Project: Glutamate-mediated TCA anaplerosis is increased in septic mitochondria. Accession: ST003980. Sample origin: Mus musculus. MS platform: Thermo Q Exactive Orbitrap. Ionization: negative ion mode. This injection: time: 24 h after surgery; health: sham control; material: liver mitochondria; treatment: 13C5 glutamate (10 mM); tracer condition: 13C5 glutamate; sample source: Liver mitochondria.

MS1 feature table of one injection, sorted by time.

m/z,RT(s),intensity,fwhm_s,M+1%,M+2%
490.242,1495,2.0e5,15,-,-
724.413,1496,4.5e6,5,39,9
557.284,1496,1.9e6,7,33,6
182.156,1496,1.3e6,8,-,-
973.541,1496,1.3e6,6,56,15
128.108,1496,9.6e5,5,9,-
155.033,1496,8.2e5,10,5,-
352.175,1496,7.3e5,10,18,-
311.124,1496,6.2e5,9,-,-
472.156,1496,5.8e5,13,22,-
284.105,1496,5.2e5,7,16,28
566.456,1496,4.8e5,10,32,-
240.161,1496,2.8e6,3,-,-
266.177,1496,6.6e5,13,-,-
391.156,1496,6.5e5,14,-,-
126.129,1496,6.5e5,9,13,-
227.143,1496,4.3e5,8,15,-
381.241,1496,2.1e5,7,-,-
210.144,1497,9.9e5,5,-,-
436.221,1497,9.0e5,10,16,-
226.151,1497,5.0e5,9,-,-
322.165,1497,5.0e5,7,-,-
639.287,1497,2.7e5,6,26,-
124.041,1497,6.7e5,3,-,-
274.105,1497,3.0e5,15,-,-
489.297,1497,2.1e5,6,27,-
210.156,1498,1.4e6,4,-,-
226.141,1498,7.1e5,7,-,-
296.188,1498,2.2e5,11,-,-
210.145,1499,2.3e6,2,-,-
210.142,1499,4.3e5,6,-,-
226.138,1499,2.9e5,7,-,-
240.161,1499,4.1e6,7,16,-
437.304,1500,1.3e6,7,30,-
152.072,1500,4.8e5,9,-,-
258.172,1500,3.7e5,9,15,-
166.088,1500,2.5e5,12,-,-
156.103,1500,1.0e6,3,-,-
209.068,1500,8.1e5,12,19,-
200.130,1500,6.4e5,7,-,-
154.088,1500,5.4e5,11,10,-
245.140,1500,2.1e5,8,-,-
292.154,1501,1.5e6,10,16,-
199.135,1501,1.5e6,12,15,-
124.041,1501,1.1e6,6,-,-
103.040,1501,3.2e6,5,-,-
211.148,1501,1.3e6,7,-,-
269.089,1501,1.0e6,93,-,-
282.172,1501,7.8e5,14,18,-
128.108,1501,4.8e5,20,-,-
246.128,1501,3.8e5,10,-,-
244.156,1503,5.5e5,8,14,-
301.178,1504,2.3e5,8,-,-
210.158,1504,6.5e5,8,10,-
210.156,1505,1.1e6,7,6,-
366.264,1509,3.3e5,21,-,-
574.388,1511,2.1e5,7,40,-
347.235,1512,1.2e6,8,20,-
139.077,1513,2.1e6,44,-,-
312.183,1515,4.8e5,8,23,-
142.124,1516,1.0e6,9,8,-
353.282,1517,1.0e6,8,22,-
400.328,1517,3.0e5,28,-,-
375.280,1517,2.2e5,34,-,-
200.166,1517,8.1e5,9,11,-
241.107,1518,2.4e6,183,12,-
340.306,1518,2.1e5,27,-,-
225.162,1521,2.1e5,9,-,-
227.130,1521,4.3e5,9,18,-
210.146,1521,3.0e5,20,-,-
264.159,1522,3.0e5,7,-,-
87.045,1522,5.1e6,2,-,-
324.180,1523,3.6e5,8,23,-
237.162,1523,2.8e5,9,-,-
284.188,1523,2.0e5,11,-,-
103.040,1524,3.8e6,250,-,-
127.002,1524,1.1e6,215,-,-
185.044,1524,7.9e5,197,-,-
343.261,1524,6.0e5,9,-,-
311.149,1524,2.4e5,6,-,-
427.021,1524,2.1e5,156,-,-
143.022,1524,2.1e5,190,-,-
229.145,1524,3.1e6,7,14,-
296.188,1524,4.0e5,17,22,-
243.172,1525,2.4e6,8,12,-
325.176,1525,2.1e5,6,-,-
387.028,1526,7.3e5,174,-,-
138.093,1526,2.8e5,9,-,-
134.007,1527,4.5e6,4,7,5
150.002,1527,9.1e5,8,8,7
373.272,1527,3.1e5,9,28,-
311.199,1528,3.7e6,8,18,-
165.980,1528,1.0e6,7,9,8
252.017,1528,5.2e5,7,-,-
323.110,1528,4.5e5,159,-,-
334.020,1528,3.3e5,6,-,-
300.256,1528,7.9e5,9,19,-
298.203,1529,3.1e6,7,18,-
268.193,1529,6.0e5,9,15,-
140.109,1529,6.0e5,18,9,-
215.130,1529,3.0e5,32,15,-
293.138,1531,2.9e5,8,-,-
236.097,1532,3.1e6,7,9,4
231.161,1532,1.2e6,7,12,-
96.960,1532,9.9e5,192,-,-
173.119,1532,8.8e5,9,-,-
213.150,1532,2.7e5,9,-,-
233.117,1533,5.5e5,7,13,-
280.193,1533,5.8e5,11,19,-
309.181,1534,2.8e5,23,-,-
310.165,1535,3.5e5,8,18,-
210.147,1535,2.4e5,5,-,-
347.235,1535,1.8e6,8,22,-
158.119,1536,1.3e6,11,9,-
239.141,1536,6.1e5,6,12,-
227.177,1536,3.1e6,16,13,-
209.096,1537,3.3e5,8,-,-
184.171,1537,2.0e5,9,-,-
340.250,1538,2.9e6,8,20,2
226.146,1541,3.1e6,64,-,-
214.182,1541,2.6e6,223,-,-
253.146,1541,5.5e5,6,13,-
256.156,1541,4.3e5,9,18,-
209.156,1541,2.4e5,8,-,-
211.154,1541,3.8e6,21,-,-
415.319,1541,2.8e5,9,25,-
330.230,1542,3.5e5,9,-,-
223.096,1542,1.3e6,8,10,-
305.099,1542,2.4e5,9,-,-
297.256,1542,2.0e5,10,-,-
141.093,1543,3.9e6,9,8,-
283.240,1543,6.6e5,10,19,-
165.129,1543,2.7e5,11,-,-
367.298,1544,9.3e5,11,25,-
183.140,1544,6.1e5,11,14,-
268.229,1544,2.7e5,8,-,-
239.177,1545,2.2e6,8,13,-
287.145,1545,6.5e5,27,-,-
455.315,1545,2.2e5,8,-,-
522.357,1545,2.0e5,7,33,-
166.088,1546,3.0e5,8,-,-
193.088,1546,2.1e5,14,-,-
299.272,1547,3.9e5,15,-,-
284.188,1548,5.6e5,9,20,-
228.161,1549,3.8e6,8,13,-
131.072,1549,2.4e5,8,-,-
224.130,1549,2.0e5,44,-,-
310.165,1549,4.2e5,8,16,-
185.119,1549,3.8e5,8,-,-
380.207,1552,4.6e5,7,20,-
227.091,1552,3.2e5,183,-,-
252.162,1552,2.1e5,10,-,-
277.146,1553,4.1e5,6,21,-
225.112,1553,8.2e5,7,10,-
143.108,1554,4.0e6,7,9,-
305.024,1554,1.5e6,184,-,-
98.061,1554,9.2e5,35,5,-
304.066,1554,4.9e5,6,15,-
172.099,1554,4.9e5,38,-,-
312.183,1554,3.3e5,7,19,-
193.091,1555,8.4e5,6,11,-
281.225,1555,4.5e5,9,16,-
252.198,1555,2.4e5,9,-,-
293.188,1556,8.4e5,9,16,-
303.194,1558,2.0e5,8,-,-
296.188,1558,7.2e5,10,18,-
404.257,1559,3.0e5,8,-,-
305.083,1559,5.3e5,12,20,-
209.005,1560,2.0e5,184,-,-
371.257,1560,2.4e5,11,23,-
222.114,1560,2.1e5,20,-,-
170.119,1561,1.5e6,8,9,-
404.168,1561,6.9e5,6,18,-
322.165,1562,2.5e6,6,15,-
314.199,1562,5.6e5,8,21,-
329.235,1562,2.1e5,9,-,-
258.172,1562,2.0e5,8,-,-
209.156,1562,1.4e6,7,13,-
188.112,1562,3.2e5,6,-,-
335.149,1563,2.0e5,6,-,-
253.146,1563,1.2e6,6,14,-
236.079,1563,3.4e5,6,-,-
257.188,1563,2.8e5,14,-,-
296.188,1564,3.9e5,2,-,-
209.086,1565,2.3e5,6,-,-
279.161,1566,3.1e5,7,18,-
427.356,1566,3.2e5,9,30,-
367.334,1566,2.4e5,10,28,-
321.129,1567,2.1e6,11,18,4
514.287,1568,1.6e6,6,26,4
229.145,1568,2.5e5,11,-,-
359.256,1569,2.5e5,13,20,-
99.009,1569,2.0e5,162,-,-
342.303,1569,3.5e5,9,21,-
226.182,1570,3.6e6,5,15,-
318.230,1570,8.5e5,10,-,-
286.203,1570,1.4e6,11,16,-
296.188,1571,5.8e5,10,-,-
294.185,1571,4.3e5,10,17,14
319.217,1571,2.6e5,9,-,-
272.188,1571,2.2e5,8,-,-
339.230,1572,4.0e5,7,19,-
343.261,1572,1.6e6,9,21,-
283.240,1573,8.8e5,9,16,-
187.135,1574,4.3e5,6,-,-
298.276,1574,2.7e5,10,21,-
286.167,1574,2.3e5,7,-,-
230.177,1575,3.3e6,18,12,-
208.135,1575,5.1e5,9,12,-
252.074,1575,4.6e5,6,-,-
87.045,1576,5.0e6,7,-,-
298.203,1576,4.8e6,6,15,1
145.087,1576,2.9e6,8,8,-
380.207,1576,8.0e5,6,17,-
462.210,1576,2.0e5,6,-,-
183.140,1577,1.2e6,8,12,-
227.130,1578,3.5e6,8,14,-
213.150,1578,6.1e5,11,-,-
281.144,1579,5.0e5,6,13,-
241.050,1580,3.9e5,5,-,-
363.230,1580,2.0e5,7,-,-
315.182,1580,3.4e5,6,18,-
143.108,1582,1.9e6,8,8,-
282.209,1582,9.5e5,11,17,-
225.112,1582,3.6e5,6,-,-
303.006,1583,2.4e5,171,-,-
223.021,1583,2.6e6,211,7,-
345.017,1583,6.3e5,180,-,-
371.257,1585,5.2e5,9,22,-
342.230,1585,2.9e5,11,22,-
251.214,1586,2.4e5,12,-,-
279.209,1586,1.5e6,9,17,-
223.182,1586,7.2e5,8,14,-
297.048,1586,5.2e5,7,-,-
296.188,1586,4.0e5,9,-,-
215.166,1586,3.7e5,8,14,-
223.135,1586,2.9e5,9,17,-
192.140,1586,2.8e5,16,-,-
186.151,1586,2.7e5,17,-,-
242.177,1587,1.6e6,7,15,-
337.287,1587,3.1e5,11,18,-
243.172,1587,2.5e5,15,-,-
445.189,1588,6.4e5,6,23,-
281.225,1590,3.2e6,9,17,-
301.113,1590,2.0e5,6,-,-
222.187,1590,2.0e5,8,-,-
223.029,1592,4.0e6,8,5,9
239.061,1592,3.1e6,8,6,10
240.060,1592,4.4e5,8,-,-
252.198,1592,2.5e5,11,-,-
228.161,1593,2.5e6,8,12,-
296.188,1593,1.1e6,7,14,-
224.029,1593,6.2e5,8,-,-
310.204,1593,6.0e5,7,19,-
415.319,1593,2.9e5,13,24,-
334.251,1594,7.7e5,8,21,-
195.140,1594,2.9e5,20,-,-
167.145,1595,2.0e5,9,-,-
342.266,1597,8.2e5,8,22,-
229.145,1597,2.6e5,22,-,-
243.161,1598,1.9e6,7,15,-
265.143,1599,4.8e5,7,17,-
383.293,1599,2.4e5,8,-,-
380.207,1600,2.3e6,6,17,-
462.210,1600,5.9e5,6,22,-
314.198,1600,5.0e5,7,-,-
187.135,1601,1.2e6,9,10,-
146.091,1601,4.5e5,6,-,-
270.245,1601,3.3e5,14,19,-
295.204,1602,5.9e5,9,16,-
467.276,1603,4.0e5,6,27,-
155.108,1604,2.1e5,6,-,-
207.140,1606,5.6e5,7,14,-
87.045,1606,5.0e6,5,-,-
227.166,1606,2.9e5,7,-,-
309.220,1607,6.6e5,10,19,-
263.014,1607,5.8e5,181,-,-
277.182,1607,2.1e5,7,-,-
211.135,1607,3.6e6,3,13,-
302.190,1608,4.5e5,7,20,30
154.064,1608,2.5e5,6,-,-
253.193,1608,2.1e5,9,-,-
87.045,1609,5.0e6,21,-,-
140.109,1609,4.1e6,8,8,-
299.235,1609,3.9e6,17,17,-
266.214,1609,3.4e6,8,18,2
326.235,1609,3.1e6,8,20,2
194.156,1609,2.8e6,8,14,-
383.257,1609,1.1e6,8,22,-
280.193,1609,1.1e6,8,16,8
225.162,1609,7.7e5,7,13,-
167.145,1609,7.6e5,8,11,-
272.188,1609,4.7e5,7,15,-
297.048,1609,2.1e5,7,-,-
381.238,1609,4.5e5,17,26,-
246.982,1609,2.8e5,141,-,-
116.973,1609,2.0e5,113,-,-
401.340,1610,1.2e6,11,24,-
547.330,1610,1.0e6,6,31,-
239.068,1611,7.5e5,6,11,-
339.303,1612,2.1e6,11,18,-
296.188,1612,4.1e5,12,-,-
367.262,1612,3.7e5,6,25,-
375.280,1612,3.2e5,11,24,37
223.084,1612,2.5e5,69,-,-
99.007,1612,2.3e5,138,-,-
406.184,1612,2.3e5,6,23,-
283.105,1612,2.0e5,89,-,-
198.187,1613,3.8e6,6,14,-
142.124,1613,1.3e6,6,8,-
113.022,1613,8.8e5,177,-,-
242.177,1613,4.8e5,6,14,-
318.981,1613,3.8e5,5,-,-
324.180,1613,2.8e5,6,-,-
196.099,1613,2.0e5,11,-,-
181.010,1613,4.1e5,156,-,-
256.193,1614,8.9e5,6,13,-
353.246,1615,7.8e5,12,18,-
312.183,1615,3.4e5,25,-,-
251.166,1615,3.2e5,8,18,-
236.106,1615,4.2e6,6,15,-
221.155,1615,2.7e6,6,17,-
220.148,1615,1.2e6,6,15,-
345.277,1615,2.6e5,17,20,-
375.180,1616,1.5e6,6,19,-
312.292,1616,1.4e6,8,21,-
457.184,1616,2.7e5,6,28,-
239.166,1616,2.2e5,8,-,-
191.108,1617,5.3e5,6,-,-
498.291,1618,2.6e5,6,33,-
353.282,1618,2.4e5,9,-,-
310.204,1618,2.2e5,8,-,-
155.108,1619,3.4e5,10,-,-
254.177,1619,2.9e5,20,-,-
299.187,1619,2.2e5,9,-,-
374.246,1619,6.2e5,8,23,-
309.172,1619,5.3e5,7,18,-
227.130,1619,3.2e5,9,-,-
155.072,1619,2.3e5,11,-,-
434.268,1619,2.1e5,7,-,-
264.198,1620,2.2e5,14,-,-
395.330,1622,2.8e5,8,-,-
342.230,1622,3.1e6,8,19,-
266.177,1622,9.8e5,10,18,-
318.185,1622,4.3e5,8,17,33
367.298,1622,2.2e5,17,31,-
343.261,1624,2.5e6,8,20,-
283.240,1624,1.2e6,8,16,-
319.217,1624,4.1e5,7,22,31
278.177,1624,2.2e5,14,-,-
239.130,1625,2.0e6,6,14,-
195.140,1625,1.6e6,7,12,-
328.214,1626,2.7e5,14,22,-
411.288,1627,2.0e5,15,-,-
251.052,1628,2.0e5,146,-,-
241.145,1629,3.2e5,7,-,-
269.188,1629,1.5e6,7,16,-
169.049,1629,8.0e5,212,-,-
142.124,1629,7.4e5,10,10,-
183.140,1629,7.1e5,8,13,-
100.077,1629,5.2e5,8,-,-
241.193,1629,2.3e5,8,-,-
199.146,1630,3.7e6,8,10,-
320.201,1630,1.7e6,9,18,33
183.187,1630,1.0e6,6,12,-
227.177,1630,9.3e5,6,14,-
309.181,1630,7.9e5,6,17,-
330.230,1630,3.8e5,9,17,-
512.409,1630,3.4e5,6,27,-
296.188,1630,3.2e5,14,-,-
444.335,1630,3.0e5,8,33,-
294.172,1630,2.3e5,16,-,-
568.497,1630,2.0e5,9,33,-
87.045,1630,5.0e6,6,-,-
284.224,1630,8.1e5,9,-,-
181.172,1630,3.2e5,6,-,-
697.539,1630,2.8e5,5,42,-
508.378,1630,2.4e5,8,25,-
391.184,1630,2.2e5,6,-,-
305.165,1630,2.0e5,7,-,-
339.303,1631,2.8e6,12,22,3
384.244,1631,2.1e5,8,-,-
399.324,1632,2.0e6,12,22,-
375.280,1632,3.4e5,11,-,-
216.161,1633,5.8e5,6,14,-
240.161,1633,3.5e5,8,-,-
380.168,1633,2.3e5,6,-,-
298.165,1633,6.8e5,6,11,-
498.291,1633,2.0e5,5,-,-
353.246,1635,2.2e6,5,18,-
299.235,1635,1.5e6,8,15,-
208.135,1635,4.3e5,16,12,-
87.045,1635,5.0e6,23,-,-
110.976,1635,3.8e6,167,-,-
280.193,1635,1.9e6,11,19,-
377.295,1635,2.3e5,11,29,42
237.151,1636,1.6e6,8,15,-
276.162,1636,1.1e6,6,14,-
401.340,1636,1.4e6,11,-,-
140.109,1638,2.2e6,9,8,-
